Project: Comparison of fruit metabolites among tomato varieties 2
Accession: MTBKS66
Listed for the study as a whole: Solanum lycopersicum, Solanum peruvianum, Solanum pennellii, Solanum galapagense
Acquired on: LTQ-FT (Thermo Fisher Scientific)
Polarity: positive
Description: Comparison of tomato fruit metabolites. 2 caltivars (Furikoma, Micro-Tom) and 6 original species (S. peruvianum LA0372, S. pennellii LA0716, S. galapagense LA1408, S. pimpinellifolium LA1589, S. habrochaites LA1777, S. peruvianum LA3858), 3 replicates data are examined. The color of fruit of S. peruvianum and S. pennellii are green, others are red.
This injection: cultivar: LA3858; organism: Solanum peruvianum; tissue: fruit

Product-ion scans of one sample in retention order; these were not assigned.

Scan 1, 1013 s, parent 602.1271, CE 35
585.0621: 3
584.1885: 3
527.0068: 37
473.0903: 100
468.0581: 16
393.0082: 20
370.0078: 16
338.9310: 10
322.1683: 4
297.1268: 3
274.1259: 2
264.0153: 79
236.0804: 5
207.0132: 4

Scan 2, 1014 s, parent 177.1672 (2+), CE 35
203.2333: 19
168.6773: 100
151.1564: 13

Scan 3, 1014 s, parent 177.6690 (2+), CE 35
204.2238: 2
203.2043: 16
168.7953: 100
160.3109: 2
151.1585: 14

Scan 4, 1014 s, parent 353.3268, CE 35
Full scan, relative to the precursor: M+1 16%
336.3405: 16
335.3793: 21
279.2567: 100
208.2632: 28
207.1897: 12
129.1743: 36

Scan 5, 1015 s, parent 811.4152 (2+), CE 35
1222.5674: 9
1166.4607: 9
1165.4683: 22
1164.4915: 8
1066.3989: 8
793.7082: 9
789.0982: 8
788.3987: 20
737.4662: 31
736.7703: 100
722.8292: 10
680.9485: 17
680.2287: 51
666.1970: 14

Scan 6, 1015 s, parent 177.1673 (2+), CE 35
203.2318: 19
168.6925: 100
151.1062: 14

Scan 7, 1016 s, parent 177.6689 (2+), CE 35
203.2546: 17
168.7762: 100
151.1471: 10

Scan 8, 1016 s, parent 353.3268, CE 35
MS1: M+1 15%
336.2904: 14
335.3189: 25
279.2705: 100
225.2578: 2
207.1976: 12
112.1498: 16

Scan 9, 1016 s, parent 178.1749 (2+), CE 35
204.3279: 5
203.2188: 6
169.4564: 100
152.0991: 2
151.1136: 3

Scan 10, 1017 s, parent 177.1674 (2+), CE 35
203.1788: 19
168.7121: 100
151.2016: 13

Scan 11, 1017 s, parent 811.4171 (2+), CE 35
1222.5991: 9
1166.5942: 9
1165.5332: 22
1164.5114: 9
1066.4414: 8
793.3519: 10
788.4752: 23
737.4793: 35
736.7454: 100
723.0024: 16
680.9421: 21
680.1859: 46
666.9497: 7
666.1566: 14

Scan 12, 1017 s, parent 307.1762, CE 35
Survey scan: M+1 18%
290.1441: 100
273.2280: 2
265.1713: 4
248.2242: 5
247.1819: 14
177.1303: 18
157.1995: 3
114.1175: 19

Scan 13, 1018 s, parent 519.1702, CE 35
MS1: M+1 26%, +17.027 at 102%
509.9261: 32
501.3432: 73
500.2620: 100
494.5533: 29
488.6692: 23
482.1971: 26
453.7997: 25
450.4630: 24
448.7198: 29
437.8054: 24
357.2367: 97
339.3770: 56
301.0627: 25
195.0236: 38

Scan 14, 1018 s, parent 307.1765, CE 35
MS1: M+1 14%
290.1508: 100
273.2253: 2
265.2106: 5
248.1865: 5
247.2013: 12
177.1145: 18
157.0991: 3
115.1011: 6
114.1409: 19

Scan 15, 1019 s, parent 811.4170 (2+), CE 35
1222.4730: 8
1165.5743: 16
1164.6156: 6
1066.4663: 6
802.2438: 5
793.5866: 12
789.0152: 7
788.3245: 13
736.9415: 100
728.1811: 7
722.8096: 8
680.9885: 12
680.2183: 42
666.3005: 11

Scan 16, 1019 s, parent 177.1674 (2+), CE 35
203.2230: 18
168.6493: 100
151.0878: 14
145.1674: 3

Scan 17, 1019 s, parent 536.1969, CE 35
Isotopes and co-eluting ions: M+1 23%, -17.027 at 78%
518.5643: 33
517.7974: 10
500.9665: 8
464.9459: 4
374.1188: 5
364.1582: 10
355.0762: 3
339.0671: 10
325.1049: 22
289.0879: 3
235.2544: 5
195.0923: 100
177.1955: 34
163.1186: 3

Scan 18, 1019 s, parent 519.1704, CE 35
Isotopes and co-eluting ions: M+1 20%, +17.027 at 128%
510.6508: 69
501.1241: 100
500.1653: 67
487.7494: 52
486.2395: 33
483.0659: 21
475.2169: 40
472.2380: 22
398.1187: 45
369.9108: 37
357.2993: 55
346.8874: 65
199.0838: 24
195.1966: 26

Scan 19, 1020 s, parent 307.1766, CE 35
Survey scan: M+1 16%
290.1479: 100
273.2064: 3
265.2075: 4
248.1751: 6
247.2069: 15
177.1699: 19
157.1389: 3
115.1445: 6
114.1485: 19

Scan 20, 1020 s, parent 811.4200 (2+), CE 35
1222.6046: 11
1166.5361: 8
1165.5118: 20
1164.5732: 10
1066.4513: 11
793.7352: 14
788.4861: 30
737.4434: 35
736.8018: 100
728.4232: 11
723.0966: 19
681.0463: 19
680.2220: 55
666.1877: 17

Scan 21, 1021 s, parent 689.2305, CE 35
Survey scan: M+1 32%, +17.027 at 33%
678.2419: 69
672.2380: 40
671.3720: 89
669.7675: 55
653.3528: 50
643.4782: 100
637.8373: 46
619.2328: 93
618.2397: 62
602.0909: 48
600.4499: 46
544.3751: 45
490.0976: 35
317.0919: 45

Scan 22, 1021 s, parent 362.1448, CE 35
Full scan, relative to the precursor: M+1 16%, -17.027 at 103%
344.9768: 44
344.2847: 13
326.6952: 9
308.9833: 41
291.1219: 31
273.0898: 10
249.0819: 67
231.0003: 11
225.1231: 7
200.0931: 13
182.9794: 100
180.0367: 27
165.0107: 63
123.1646: 22

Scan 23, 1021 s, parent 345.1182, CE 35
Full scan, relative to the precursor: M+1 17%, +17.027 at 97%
335.8617: 100
327.2680: 99
324.2904: 29
317.2772: 33
309.0645: 95
297.2636: 27
286.1896: 29
277.1414: 87
273.1357: 43
248.9347: 99
235.0754: 41
206.9781: 31
199.1844: 66
182.9563: 51

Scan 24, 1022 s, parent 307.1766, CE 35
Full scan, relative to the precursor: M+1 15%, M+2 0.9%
290.1720: 100
273.1455: 2
265.2228: 4
248.1714: 5
247.2077: 13
177.0695: 18
157.1735: 3
114.1159: 20

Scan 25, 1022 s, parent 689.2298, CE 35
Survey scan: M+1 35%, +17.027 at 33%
672.3493: 46
671.1526: 100
661.3605: 28
645.5510: 11
618.2783: 25
615.3582: 15
603.2484: 15
597.1745: 11
573.0255: 14
525.2340: 12
472.2968: 15
430.3194: 14
399.4680: 11
287.2458: 14

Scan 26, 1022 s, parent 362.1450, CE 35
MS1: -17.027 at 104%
344.8699: 52
344.2009: 7
326.9438: 7
309.0307: 41
291.0720: 31
273.0774: 10
248.9573: 72
231.1288: 11
225.1028: 8
199.9781: 11
183.0047: 100
180.1305: 25
165.0521: 52
123.1178: 20

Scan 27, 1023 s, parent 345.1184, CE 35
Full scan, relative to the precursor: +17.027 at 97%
336.3158: 51
333.7583: 18
328.1474: 13
327.1316: 100
317.2135: 12
308.8508: 15
284.1794: 15
276.9456: 39
248.8746: 24
241.1735: 12
237.1980: 13
225.0528: 12
182.9690: 16
123.1273: 17

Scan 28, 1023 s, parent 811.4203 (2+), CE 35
1222.6938: 8
1166.5764: 6
1165.5247: 18
1164.6882: 10
1066.5320: 7
793.7371: 8
788.5015: 24
737.4943: 31
736.7836: 100
722.8611: 14
681.0206: 15
680.2476: 47
666.9203: 7
666.1420: 11

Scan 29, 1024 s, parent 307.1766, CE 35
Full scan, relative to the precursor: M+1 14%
290.1522: 100
273.2953: 2
265.2429: 4
248.2886: 5
247.2334: 13
177.0943: 17
157.1828: 2
115.0986: 5
114.1237: 18

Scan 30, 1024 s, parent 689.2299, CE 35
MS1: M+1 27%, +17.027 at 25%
672.3181: 64
671.4947: 82
661.1266: 47
659.1960: 42
654.5377: 28
624.3571: 28
618.3734: 100
593.8008: 26
590.2373: 26
578.1489: 24
525.6414: 37
433.8414: 43
345.2300: 42
327.2640: 23

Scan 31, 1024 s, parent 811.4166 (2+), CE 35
1222.5500: 9
1166.5582: 6
1165.5436: 17
1164.5479: 11
1066.5098: 8
793.6703: 10
788.5438: 24
737.4336: 32
736.7797: 100
728.1306: 8
722.7286: 13
680.9929: 16
680.2198: 54
666.1700: 12

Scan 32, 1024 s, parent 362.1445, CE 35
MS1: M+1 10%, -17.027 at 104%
345.1310: 17
326.9332: 8
309.1474: 25
291.0472: 34
281.1509: 7
272.9343: 7
266.1505: 4
249.1782: 53
231.0417: 11
200.2001: 11
182.9271: 100
180.1273: 25
165.0765: 45
123.0485: 18

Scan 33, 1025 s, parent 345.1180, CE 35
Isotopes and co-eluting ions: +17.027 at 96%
336.3009: 37
335.6556: 30
327.0572: 100
317.3536: 18
309.1225: 13
306.2979: 13
303.8612: 11
302.2176: 12
289.2186: 15
284.9802: 13
283.2368: 18
256.1901: 47
249.0051: 19
248.2138: 10

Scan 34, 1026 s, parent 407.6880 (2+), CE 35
561.2919: 2
532.3946: 7
531.3526: 38
399.8310: 4
399.2052: 11
390.7931: 31
390.1649: 100
381.4247: 27
376.3091: 73
363.3192: 78
279.2696: 4
266.2480: 4
222.2287: 2
195.0995: 28

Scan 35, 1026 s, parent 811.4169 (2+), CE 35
1222.6014: 7
1166.5688: 5
1165.5330: 18
1164.4792: 8
1066.4576: 7
1065.4287: 6
802.1625: 5
793.8663: 15
788.5232: 25
737.4538: 34
736.7887: 100
723.0469: 17
680.3751: 53
666.3038: 17

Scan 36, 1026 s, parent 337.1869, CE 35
320.1546: 100
319.2315: 3
303.2023: 20
295.1118: 6
278.2653: 6
277.2058: 10
207.1641: 40
177.1259: 2
175.0985: 3
161.1928: 4
157.1340: 3
114.1256: 18

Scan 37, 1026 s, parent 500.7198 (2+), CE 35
725.2950: 10
463.3528: 31
436.2830: 100
427.7758: 18
418.6834: 2
376.1570: 5

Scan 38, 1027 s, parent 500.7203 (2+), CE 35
726.3765: 2
725.2561: 9
463.3356: 28
436.3369: 100
427.6993: 11
376.3816: 5

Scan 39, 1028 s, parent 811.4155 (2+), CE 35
1222.5198: 8
1166.5820: 5
1165.5558: 15
1164.5070: 8
1066.4431: 8
802.2569: 6
793.6251: 10
788.4645: 20
737.4630: 33
736.7792: 100
722.7828: 13
680.3544: 58
666.6058: 11
665.9880: 5

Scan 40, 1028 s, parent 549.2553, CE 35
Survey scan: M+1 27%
542.8060: 35
537.4243: 41
536.7059: 100
531.3544: 66
530.6070: 51
529.0530: 36
526.9660: 37
504.8759: 32
503.6036: 38
493.2601: 28
462.5018: 41
455.0645: 25
225.1257: 37
207.1436: 50

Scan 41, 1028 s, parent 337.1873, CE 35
320.2029: 100
319.3399: 4
303.1835: 21
295.1836: 5
278.1475: 6
277.1026: 9
207.1190: 42
177.0807: 6
175.1248: 3
161.1925: 8
114.1190: 16

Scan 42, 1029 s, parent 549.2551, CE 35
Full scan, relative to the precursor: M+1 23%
542.8481: 24
536.8904: 45
532.2707: 61
531.0665: 100
522.8781: 23
513.1263: 41
506.5385: 22
462.7301: 40
452.6625: 25
440.3896: 22
421.4800: 24
386.8602: 42
225.0210: 69
207.1283: 67

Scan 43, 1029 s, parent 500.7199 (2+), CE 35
725.2507: 6
491.7845: 2
463.3462: 28
436.3123: 100
427.8137: 16
376.1851: 3

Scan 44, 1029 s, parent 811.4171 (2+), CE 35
1222.4325: 7
1166.5178: 6
1165.5348: 14
1164.4948: 6
1066.5282: 7
1065.4810: 5
793.6406: 8
788.5019: 19
736.9548: 100
727.9330: 6
722.9520: 13
681.3120: 5
680.3643: 49
666.5421: 11

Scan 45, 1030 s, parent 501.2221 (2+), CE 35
779.2789: 3
726.3964: 3
725.2781: 5
491.9931: 4
464.4070: 2
463.4375: 35
436.8004: 48
436.2003: 100
428.4196: 8
427.6624: 12
376.8822: 3
376.1568: 4

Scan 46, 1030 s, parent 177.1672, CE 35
151.1184: 100
145.1360: 6
93.0708: 2

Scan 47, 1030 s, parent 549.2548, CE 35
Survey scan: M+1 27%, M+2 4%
542.8002: 32
536.5120: 56
531.3478: 78
530.6084: 93
521.6294: 36
513.1077: 38
469.4906: 31
462.7722: 58
449.7401: 41
389.7288: 37
386.8080: 100
369.4076: 41
224.7896: 71
207.0664: 80

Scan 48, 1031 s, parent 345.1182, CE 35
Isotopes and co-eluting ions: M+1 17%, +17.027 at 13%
336.8483: 5
336.0040: 6
328.2328: 48
327.1878: 42
314.6709: 4
309.9360: 17
299.0056: 6
281.8204: 5
277.1012: 7
256.1413: 7
246.0705: 9
214.1073: 100
197.1773: 12
130.1424: 5

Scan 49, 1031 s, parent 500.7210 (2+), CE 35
779.2795: 3
725.3475: 4
491.9365: 2
463.3693: 26
436.3326: 100
427.7975: 13
376.3179: 5

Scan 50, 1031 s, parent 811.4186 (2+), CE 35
1222.6007: 6
1221.7656: 4
1165.5463: 16
1164.5081: 7
1066.4291: 5
793.6392: 8
788.9654: 5
788.3524: 14
736.9323: 100
728.1910: 6
723.0259: 14
680.8643: 10
680.2607: 43
666.3065: 10

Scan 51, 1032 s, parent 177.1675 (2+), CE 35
203.2018: 24
168.6918: 100
151.0981: 16

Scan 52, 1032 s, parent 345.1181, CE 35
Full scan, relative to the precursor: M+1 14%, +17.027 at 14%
336.7064: 17
336.0010: 49
328.1287: 86
327.0865: 100
315.2466: 11
310.0060: 32
309.0349: 15
278.8336: 11
277.2043: 10
274.1805: 8
271.0525: 17
264.2257: 26
256.2004: 32
183.1418: 16

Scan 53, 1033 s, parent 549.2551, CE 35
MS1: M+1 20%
542.6470: 28
536.4786: 100
531.1085: 96
530.1372: 27
525.4500: 39
522.0056: 38
518.5045: 29
474.7879: 53
461.1544: 48
417.4102: 57
387.2097: 92
369.0634: 48
367.2192: 29
207.1364: 61

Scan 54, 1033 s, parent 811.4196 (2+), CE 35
1222.5525: 9
1165.4875: 17
1164.5098: 8
1066.4688: 9
793.5620: 9
789.0239: 7
788.3212: 16
737.4040: 30
736.7763: 100
728.0318: 8
723.0045: 10
680.9526: 12
680.2258: 50
666.2120: 13

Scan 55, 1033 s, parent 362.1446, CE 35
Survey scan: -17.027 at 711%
353.3535: 17
344.9715: 23
344.1397: 100
342.2299: 10
333.0722: 12
325.3548: 11
316.0824: 15
309.0165: 17
291.1305: 15
276.9532: 6
248.8566: 19
182.9034: 38
134.1649: 7
123.1089: 14

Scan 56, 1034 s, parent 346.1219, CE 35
336.8260: 18
332.0208: 17
329.1566: 9
328.2231: 100
318.0800: 18
310.1992: 13
300.1255: 8
285.2567: 7
278.0948: 15
262.0272: 7
258.2060: 10
228.9073: 7
218.1213: 6
213.9232: 7

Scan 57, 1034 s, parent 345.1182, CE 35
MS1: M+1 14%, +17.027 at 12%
335.6568: 6
328.2158: 100
327.2718: 38
325.7614: 7
317.1258: 8
309.1013: 7
277.1529: 4
276.0076: 5
261.0039: 6
256.0004: 8
252.1263: 6
214.1054: 56
183.2083: 14
169.0103: 8

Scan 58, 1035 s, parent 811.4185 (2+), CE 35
1222.5833: 6
1166.5472: 4
1165.5491: 14
1164.5703: 7
1066.4783: 6
794.0735: 6
788.3187: 14
737.9316: 5
736.8982: 100
727.9902: 5
722.8109: 9
681.0078: 13
680.2423: 39
666.2060: 10

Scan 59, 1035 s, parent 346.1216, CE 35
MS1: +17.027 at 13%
337.1131: 27
334.2508: 9
331.2725: 6
329.0299: 12
328.2755: 100
323.2950: 5
318.0449: 5
310.2039: 22
300.0658: 5
280.1720: 9
278.1473: 21
207.1946: 6
201.1155: 8
182.1540: 6

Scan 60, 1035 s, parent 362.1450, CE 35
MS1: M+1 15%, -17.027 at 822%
353.2973: 47
345.1537: 34
344.2888: 100
343.6885: 14
332.0500: 11
331.3052: 18
319.0967: 11
316.2300: 28
272.0702: 14
268.9476: 11
231.0940: 11
200.0417: 22
183.1306: 77
165.0547: 19
